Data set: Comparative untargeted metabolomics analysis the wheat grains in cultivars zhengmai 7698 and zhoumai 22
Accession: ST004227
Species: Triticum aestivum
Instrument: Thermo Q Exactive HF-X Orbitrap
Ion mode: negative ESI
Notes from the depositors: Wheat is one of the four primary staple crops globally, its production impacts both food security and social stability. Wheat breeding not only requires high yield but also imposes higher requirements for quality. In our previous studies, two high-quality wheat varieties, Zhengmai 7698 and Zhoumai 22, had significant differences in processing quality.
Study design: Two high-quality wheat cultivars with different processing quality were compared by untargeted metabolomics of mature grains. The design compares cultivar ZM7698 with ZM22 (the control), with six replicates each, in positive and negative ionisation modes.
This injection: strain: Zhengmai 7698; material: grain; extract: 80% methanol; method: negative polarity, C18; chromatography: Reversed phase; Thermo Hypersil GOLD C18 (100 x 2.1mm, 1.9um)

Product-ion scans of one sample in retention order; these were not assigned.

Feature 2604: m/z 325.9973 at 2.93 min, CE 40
108.9361 19
127.9447 21
159.1010 20
179.0050 19
189.9978 31
218.9177 100
252.0008 54
279.9964 49
298.0067 56
300.9910 26

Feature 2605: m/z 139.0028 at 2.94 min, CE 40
50.8138 72
57.7614 78
62.3505 100
66.8039 70

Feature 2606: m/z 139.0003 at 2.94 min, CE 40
62.3768 100
71.9324 66
79.5417 75
86.4072 67
119.8779 74

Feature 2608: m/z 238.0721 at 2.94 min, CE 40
50.9881 8
119.0500 11
138.0568 17
149.0875 10
163.0400 23
180.0661 100
194.0837 11
214.8421 91
214.8674 29
238.0717 47

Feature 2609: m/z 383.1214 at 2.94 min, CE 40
72.0815 25
104.9049 25
120.8667 27
180.0676 55
300.9713 100
301.0150 78

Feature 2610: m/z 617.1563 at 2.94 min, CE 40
124.1055 33
270.9467 34
300.9954 100
324.1877 32
358.2492 37

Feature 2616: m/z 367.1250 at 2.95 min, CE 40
117.0561 32
119.0799 31
211.9923 37
300.9753 71
301.0092 46
367.1296 100

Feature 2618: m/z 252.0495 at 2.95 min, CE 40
133.8243 55
180.0670 93
195.1855 55
206.0462 83
208.0595 79
249.7624 64
252.0524 100

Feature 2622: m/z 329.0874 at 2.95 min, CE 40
50.2405 17
61.9873 26
62.3783 19
66.5049 25
81.8331 22
149.6716 24
198.9371 36
217.3508 100
217.3778 63
301.0032 35

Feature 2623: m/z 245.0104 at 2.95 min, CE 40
60.0924 22
142.9785 56
227.0013 39
245.0124 100

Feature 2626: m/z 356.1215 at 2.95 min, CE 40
68.0240 12
89.0239 36
169.0353 13
174.8386 11
181.1962 13
216.9437 100
281.2038 16
300.9803 23

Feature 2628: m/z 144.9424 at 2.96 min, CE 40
51.7706 53
62.3881 100
83.8262 49
94.6147 53
97.6055 57
131.1278 66
137.2438 48
141.9458 45

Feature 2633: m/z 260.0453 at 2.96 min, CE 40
53.9010 21
60.9752 27
130.0877 100
159.1143 33
180.0677 31
230.0354 41

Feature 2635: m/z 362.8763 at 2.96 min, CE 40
60.8968 7
77.0600 7
214.2199 100
295.1083 21
300.9784 21
317.0894 12

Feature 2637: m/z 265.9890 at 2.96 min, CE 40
69.9100 5
134.0463 100
150.0413 26
176.0583 6
187.8757 6
219.8477 23
219.9847 11
249.1717 6

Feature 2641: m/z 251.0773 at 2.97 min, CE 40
183.0284 93
194.9274 72
217.1476 52
217.2018 89
222.9255 57
236.7563 59
251.0800 100

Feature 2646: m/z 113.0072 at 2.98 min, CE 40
51.8883 56
56.9727 56
62.3773 100
70.9085 67
99.7989 64

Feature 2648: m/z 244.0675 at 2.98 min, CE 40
58.9563 7
59.9264 7
64.0769 7
130.0868 10
158.9936 9
175.9603 9
213.8489 40
213.8751 100
216.0740 17
244.0697 11

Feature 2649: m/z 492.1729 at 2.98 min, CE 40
66.0841 33
301.0012 100
342.7285 36

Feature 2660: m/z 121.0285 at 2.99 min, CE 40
60.6632 7
62.4259 9
62.4289 9
114.0553 8
121.0283 100

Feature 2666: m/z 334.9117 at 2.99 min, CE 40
62.0543 54
91.0444 63
142.9469 80
198.9393 100
300.9929 92

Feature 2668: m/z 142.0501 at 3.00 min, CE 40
62.4097 100
67.5289 54
78.7577 44
119.3347 46

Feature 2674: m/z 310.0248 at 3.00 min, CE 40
57.0744 40
67.8847 50
97.9713 48
193.0473 43
215.8903 62
215.9087 49
264.0219 100
300.9925 75

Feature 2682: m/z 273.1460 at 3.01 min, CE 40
50.0752 14
56.0468 15
61.8859 17
161.1314 15
217.8045 100
227.0701 42
256.9434 15

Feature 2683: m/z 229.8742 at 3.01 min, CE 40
96.9596 57
98.0242 61
99.9255 68
102.0561 100
168.0670 58
181.8994 95
183.9553 36
185.9287 42
186.0229 46
186.0777 41

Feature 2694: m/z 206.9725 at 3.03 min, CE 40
73.0289 3
75.0020 12
92.9958 4
118.9920 64
139.0020 6
161.0450 19
162.9822 100
177.0204 2
192.0447 3
206.9718 45

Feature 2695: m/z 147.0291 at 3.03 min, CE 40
55.6159 55
62.4028 100
69.4982 57
70.8351 58
76.5005 58
80.0151 58

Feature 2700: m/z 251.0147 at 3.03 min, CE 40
78.9836 20
118.9183 20
120.9906 17
130.8379 16
183.0289 42
218.9904 100

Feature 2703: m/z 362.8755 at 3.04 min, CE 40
59.0129 54
59.0366 27
76.8846 29
99.9256 46
215.0751 50
215.1321 33
226.7813 28
233.1692 29
295.1091 100
300.9880 48

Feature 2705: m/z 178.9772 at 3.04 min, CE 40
59.0126 6
71.0131 4
87.0083 3
89.0240 3
90.9969 42
92.9954 3
122.9591 4
134.9869 100
150.9533 10
178.9790 33

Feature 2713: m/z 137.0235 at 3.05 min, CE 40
51.8674 51
61.2803 59
62.4086 100
78.5077 50
79.0892 63
85.4916 49

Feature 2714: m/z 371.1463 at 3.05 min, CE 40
55.0710 15
55.9572 15
64.0669 14
122.0607 24
150.0553 100
217.8834 40
217.9101 79
300.9797 24
353.1414 48

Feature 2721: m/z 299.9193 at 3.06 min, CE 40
58.9587 55
150.8532 67
187.9431 100
195.0234 70
215.0247 86
216.1054 87

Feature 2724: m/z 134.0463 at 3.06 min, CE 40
62.3863 100

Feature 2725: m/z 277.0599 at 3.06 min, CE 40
87.9529 22
128.0435 23
187.0274 34
217.2638 100

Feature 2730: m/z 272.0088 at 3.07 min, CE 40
66.0776 22
78.9497 22
120.0361 23
143.0462 30
157.8143 26
213.1773 24
226.0061 100

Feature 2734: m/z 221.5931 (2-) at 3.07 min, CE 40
62.3934 16
71.0133 22
92.9954 24
103.9197 23
174.9198 37
192.9282 79
206.0224 19
215.9953 100
216.0215 44
300.9905 47

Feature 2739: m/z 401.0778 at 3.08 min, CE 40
79.9195 14
135.0317 21
217.2294 100
259.8278 15
291.0401 14
300.9760 17
301.0073 23

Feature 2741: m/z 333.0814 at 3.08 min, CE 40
56.8765 16
62.3727 23
62.4880 15
64.2341 14
95.1343 15
112.9371 17
149.3601 16
194.4255 16
217.9559 100
300.9995 24

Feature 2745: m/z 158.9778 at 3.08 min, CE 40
70.9978 6
73.0289 4
86.9927 15
99.0086 4
102.9876 33
114.9876 9
129.0181 6
130.9826 100
144.0071 4
158.9795 6

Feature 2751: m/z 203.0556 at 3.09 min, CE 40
75.0045 29
139.0016 38
156.9561 47
157.0003 37
158.9762 31
174.9205 44
182.9885 30
184.9526 41
192.9291 100
203.0561 32

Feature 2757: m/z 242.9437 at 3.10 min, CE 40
87.0088 4
118.9650 16
146.9602 66
174.9555 100

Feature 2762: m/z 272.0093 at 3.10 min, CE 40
52.6749 37
78.3048 36
86.4339 35
140.7148 38
143.0467 40
204.0879 57
216.6993 51
221.6053 96
221.6292 72
226.0061 100

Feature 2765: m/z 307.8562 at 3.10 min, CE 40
87.0084 35
112.9109 15
149.0393 18
217.2444 100
217.2716 42
300.9743 21
301.0071 22

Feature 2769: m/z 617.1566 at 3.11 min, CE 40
63.9130 29
107.1161 40
189.8060 36
300.9902 100
335.0525 34

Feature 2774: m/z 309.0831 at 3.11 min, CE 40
59.0131 29
146.0827 10
215.0417 100
215.0670 20
300.9825 32
309.0857 27

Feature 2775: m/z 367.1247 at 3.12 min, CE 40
79.1039 57
95.9967 50
300.9874 98
367.1271 100

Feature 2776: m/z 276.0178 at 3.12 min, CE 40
102.9480 18
103.9193 13
181.8984 14
186.0217 100
204.0342 21
215.8984 81
229.8771 11
230.0147 16
248.0226 62
276.0219 11

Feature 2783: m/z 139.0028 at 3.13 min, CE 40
62.3990 100
62.9730 61
77.2564 63
81.8453 62
96.5132 61
117.3865 87

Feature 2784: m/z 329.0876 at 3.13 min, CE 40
59.0126 16
61.9876 40
89.0237 14
167.0360 19
217.7915 100
217.8170 26
243.2763 16
300.9784 25

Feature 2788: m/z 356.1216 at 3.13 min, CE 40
80.9015 31
89.0239 100
129.9353 33
282.8933 31

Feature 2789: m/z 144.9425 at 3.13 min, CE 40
58.9670 86
62.3769 89
125.1808 100

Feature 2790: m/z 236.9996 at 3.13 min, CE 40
52.9866 15
71.0130 16
78.8969 13
115.0037 48
120.9954 100
132.9907 26
152.9976 24

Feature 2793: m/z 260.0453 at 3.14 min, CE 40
51.0620 10
55.0064 10
113.0193 12
130.0878 42
223.8407 14
230.0371 24
232.0518 16
260.0460 100

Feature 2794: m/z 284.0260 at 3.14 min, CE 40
98.9558 32
114.0307 32
114.9515 55
140.9853 31
142.9468 61
144.0302 33
256.0343 100

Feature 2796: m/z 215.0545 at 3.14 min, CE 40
59.0131 65
61.9875 43
107.9719 25
126.9129 100
142.9079 34
147.0308 54
147.0561 26
147.0677 93
170.9032 72

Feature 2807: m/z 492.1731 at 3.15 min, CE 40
53.9324 27
95.9149 26
98.1142 27
150.0569 57
300.9857 100
492.1787 71

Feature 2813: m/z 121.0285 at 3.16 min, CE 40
57.4936 7
62.3753 13
78.0141 8
121.0284 100

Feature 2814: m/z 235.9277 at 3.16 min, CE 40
61.9353 18
103.9204 22
104.9949 20
115.0038 68
120.9953 100
132.9907 37
190.8492 24

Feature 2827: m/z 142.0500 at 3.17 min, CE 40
57.7777 47
62.4095 100
67.9518 52
67.9899 45
73.0145 44
80.5513 54
80.5938 48
125.4823 56
